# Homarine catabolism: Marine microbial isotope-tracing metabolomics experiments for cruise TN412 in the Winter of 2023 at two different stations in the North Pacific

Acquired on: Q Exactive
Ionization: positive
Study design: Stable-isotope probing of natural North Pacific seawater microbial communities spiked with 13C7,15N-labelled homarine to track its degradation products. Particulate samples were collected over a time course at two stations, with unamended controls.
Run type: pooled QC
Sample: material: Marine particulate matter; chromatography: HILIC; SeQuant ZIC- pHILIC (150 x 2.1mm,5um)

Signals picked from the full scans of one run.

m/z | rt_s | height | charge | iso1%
103.087 | 1461 | 4.5e5 | - | -
119.082 | 1461 | 4.2e5 | - | -
60.045 | 1463 | 9.7e5 | - | -
518.367 | 1465 | 3.8e5 | - | -
129.031 | 1465 | 3.8e5 | - | -
275.914 | 1467 | 1.3e6 | - | -
98.072 | 1469 | 4.9e5 | - | -
341.885 | 1470 | 9.5e5 | - | -
380.900 | 1471 | 7.5e6 | - | -
252.928 | 1471 | 4.3e6 | - | -
695.851 | 1471 | 4.7e5 | - | -
623.829 | 1472 | 1.3e6 | 1 | 21
465.886 | 1472 | 5.9e5 | - | -
812.805 | 1472 | 4.3e5 | - | -
862.813 | 1473 | 1.3e6 | - | -
425.868 | 1473 | 4.3e5 | - | -
625.796 | 1474 | 5.9e5 | - | -
342.886 | 1474 | 5.5e5 | - | -
843.805 | 1474 | 4.4e5 | - | -
823.795 | 1474 | 4.1e5 | - | -
658.775 | 1476 | 1.8e6 | - | -
581.838 | 1476 | 1.6e6 | - | -
592.803 | 1476 | 1.6e6 | - | -
420.867 | 1476 | 9.5e5 | - | -
354.895 | 1476 | 9.1e5 | - | -
771.785 | 1476 | 5.1e5 | - | -
380.874 | 1477 | 1.4e7 | 1 | 4
654.830 | 1477 | 6.0e6 | - | -
552.811 | 1477 | 5.2e6 | - | -
236.071 | 1477 | 4.8e6 | 1 | 12
508.847 | 1477 | 4.0e6 | - | -
822.794 | 1477 | 2.7e6 | - | -
811.803 | 1477 | 2.5e6 | - | -
842.803 | 1477 | 2.5e6 | - | -
579.865 | 1477 | 2.1e6 | - | -
698.795 | 1477 | 2.0e6 | - | -
612.838 | 1477 | 1.9e6 | - | -
358.893 | 1477 | 1.9e6 | - | -
314.903 | 1477 | 1.6e6 | - | -
780.802 | 1477 | 1.6e6 | - | -
435.855 | 1477 | 1.1e6 | - | -
475.874 | 1477 | 8.6e5 | - | -
833.784 | 1477 | 8.0e5 | - | -
444.874 | 1477 | 7.3e5 | - | -
602.349 | 1477 | 7.2e5 | - | -
447.850 | 1477 | 6.9e5 | - | -
764.739 | 1477 | 5.8e5 | - | -
403.886 | 1477 | 5.6e5 | - | -
697.322 | 1477 | 4.3e5 | - | -
560.358 | 1477 | 4.3e5 | - | -
528.888 | 1477 | 4.0e5 | - | -
824.764 | 1477 | 3.7e5 | - | -
633.349 | 1477 | 7.8e5 | - | -
319.903 | 1477 | 5.5e5 | - | -
739.814 | 1477 | 4.3e5 | - | -
813.775 | 1478 | 5.2e5 | - | -
686.832 | 1478 | 4.2e5 | - | -
644.841 | 1478 | 4.2e5 | - | -
605.793 | 1478 | 3.7e5 | - | -
235.921 | 1479 | 1.6e6 | - | -
85.077 | 1479 | 9.3e5 | - | -
801.815 | 1479 | 9.0e5 | - | -
864.784 | 1479 | 8.5e5 | - | -
717.331 | 1479 | 8.3e5 | 2 | 133
561.829 | 1479 | 7.7e5 | - | -
656.801 | 1479 | 6.1e5 | - | -
591.358 | 1479 | 6.1e5 | - | -
687.802 | 1479 | 5.3e5 | - | -
297.921 | 1479 | 4.7e5 | - | -
790.322 | 1479 | 3.8e5 | - | -
663.848 | 1480 | 3.1e6 | - | -
853.794 | 1480 | 1.8e6 | 1 | 23
413.874 | 1480 | 1.0e6 | - | -
541.819 | 1480 | 9.9e5 | - | -
749.802 | 1480 | 9.7e5 | - | -
873.804 | 1480 | 9.5e5 | - | -
675.341 | 1480 | 9.1e5 | - | -
843.305 | 1480 | 6.7e5 | - | -
549.367 | 1480 | 5.0e5 | - | -
381.904 | 1480 | 4.7e5 | - | -
602.849 | 1480 | 4.4e5 | - | -
728.823 | 1480 | 4.0e5 | - | -
895.784 | 1480 | 3.7e5 | - | -
614.812 | 1481 | 2.5e6 | - | -
705.839 | 1481 | 2.4e6 | - | -
506.874 | 1481 | 9.6e5 | - | -
170.950 | 1481 | 4.1e5 | - | -
234.918 | 1482 | 6.8e7 | - | -
340.882 | 1482 | 2.4e7 | - | -
424.864 | 1482 | 8.0e6 | - | -
800.812 | 1482 | 6.7e6 | - | -
539.847 | 1482 | 1.5e6 | - | -
720.776 | 1482 | 1.2e6 | - | -
782.775 | 1482 | 1.1e6 | - | -
804.758 | 1482 | 1.0e6 | - | -
550.837 | 1482 | 9.4e5 | - | -
466.857 | 1482 | 9.2e5 | - | -
844.775 | 1482 | 8.4e5 | - | -
276.914 | 1482 | 8.0e5 | - | -
686.332 | 1482 | 7.7e5 | - | -
527.887 | 1482 | 6.7e5 | - | -
487.868 | 1482 | 6.2e5 | - | -
571.850 | 1482 | 5.7e5 | - | -
826.739 | 1482 | 5.5e5 | - | -
875.776 | 1482 | 4.9e5 | - | -
594.801 | 1482 | 4.8e5 | - | -
740.783 | 1482 | 3.9e5 | - | -
318.900 | 1483 | 1.5e7 | - | -
296.918 | 1483 | 1.2e7 | - | -
610.865 | 1483 | 4.6e6 | 1 | 10
674.839 | 1483 | 4.6e6 | - | -
643.838 | 1483 | 3.5e6 | - | -
636.794 | 1483 | 2.0e6 | - | -
528.856 | 1483 | 1.9e6 | - | -
759.322 | 1483 | 8.4e5 | - | -
718.802 | 1483 | 7.2e5 | - | -
519.838 | 1483 | 7.1e5 | - | -
802.782 | 1483 | 6.1e5 | - | -
591.859 | 1483 | 5.8e5 | - | -
742.755 | 1483 | 5.2e5 | - | -
398.885 | 1483 | 5.0e5 | - | -
580.367 | 1483 | 4.9e5 | - | -
854.295 | 1483 | 4.7e5 | - | -
667.792 | 1483 | 4.6e5 | - | -
781.304 | 1483 | 4.3e5 | - | -
404.887 | 1483 | 4.2e5 | - | -
553.814 | 1483 | 3.8e5 | - | -
601.847 | 1484 | 3.5e6 | - | -
634.820 | 1484 | 9.3e5 | - | -
812.304 | 1484 | 6.0e5 | - | -
571.348 | 1484 | 3.8e5 | - | -
685.830 | 1485 | 3.5e6 | - | -
530.830 | 1485 | 2.5e6 | - | -
517.865 | 1485 | 1.6e6 | - | -
645.810 | 1485 | 7.6e5 | - | -
603.819 | 1485 | 7.4e5 | - | -
739.313 | 1485 | 4.3e5 | - | -
748.332 | 1485 | 4.1e5 | - | -
274.910 | 1486 | 5.2e7 | - | -
446.846 | 1486 | 1.2e7 | - | -
632.847 | 1486 | 9.9e6 | 1 | 10
402.882 | 1486 | 9.8e6 | - | -
548.865 | 1486 | 9.2e6 | 1 | 9
526.883 | 1486 | 9.0e6 | - | -
716.830 | 1486 | 8.8e6 | - | -
486.865 | 1486 | 8.1e6 | - | -
464.883 | 1486 | 7.4e6 | - | -
570.847 | 1486 | 6.9e6 | - | -
486.839 | 1486 | 5.2e6 | - | -
694.848 | 1486 | 4.4e6 | - | -
738.812 | 1486 | 4.2e6 | - | -
592.829 | 1486 | 4.0e6 | - | -
590.856 | 1486 | 3.8e6 | - | -
208.938 | 1486 | 3.6e6 | - | -
758.821 | 1486 | 3.6e6 | 1 | 17
676.811 | 1486 | 3.3e6 | - | -
621.856 | 1486 | 3.0e6 | 1 | 15
778.830 | 1486 | 2.8e6 | 1 | 13
727.821 | 1486 | 2.8e6 | - | -
769.812 | 1486 | 2.7e6 | 1 | 16
358.918 | 1486 | 2.6e6 | - | -
559.856 | 1486 | 2.3e6 | - | -
747.830 | 1486 | 2.1e6 | - | -
884.794 | 1486 | 2.1e6 | - | -
696.820 | 1486 | 2.1e6 | - | -
789.821 | 1486 | 1.7e6 | - | -
760.793 | 1486 | 1.5e6 | - | -
831.812 | 1486 | 1.5e6 | - | -
665.820 | 1486 | 1.4e6 | - | -
442.901 | 1486 | 1.3e6 | - | -
801.314 | 1486 | 1.1e6 | - | -
537.874 | 1486 | 1.0e6 | - | -
455.865 | 1486 | 9.7e5 | - | -
791.793 | 1486 | 8.0e5 | - | -
728.323 | 1486 | 7.2e5 | - | -
413.859 | 1486 | 6.9e5 | - | -
622.358 | 1486 | 6.9e5 | 2 | 64
770.313 | 1486 | 6.9e5 | 2 | 64
477.844 | 1486 | 6.8e5 | - | -
706.340 | 1486 | 6.7e5 | 2 | 52
675.841 | 1486 | 6.0e5 | - | -
664.349 | 1486 | 5.6e5 | 2 | 65
698.766 | 1486 | 4.6e5 | - | -
64.016 | 1486 | 1.9e6 | - | -
393.864 | 1486 | 1.2e6 | - | -
497.856 | 1486 | 1.2e6 | - | -
707.811 | 1486 | 1.1e6 | 1 | 10
499.828 | 1486 | 6.6e5 | - | -
644.340 | 1486 | 5.8e5 | - | -
466.842 | 1486 | 5.5e5 | - | -
583.810 | 1486 | 4.8e5 | - | -
320.904 | 1486 | 4.5e5 | - | -
729.793 | 1487 | 5.1e5 | - | -
613.339 | 1487 | 4.7e5 | - | -
655.331 | 1487 | 4.6e5 | - | -
655.832 | 1488 | 6.5e5 | - | -
885.797 | 1488 | 3.8e5 | - | -
82.538 | 1491 | 1.3e6 | - | -
444.854 | 1491 | 4.1e5 | - | -
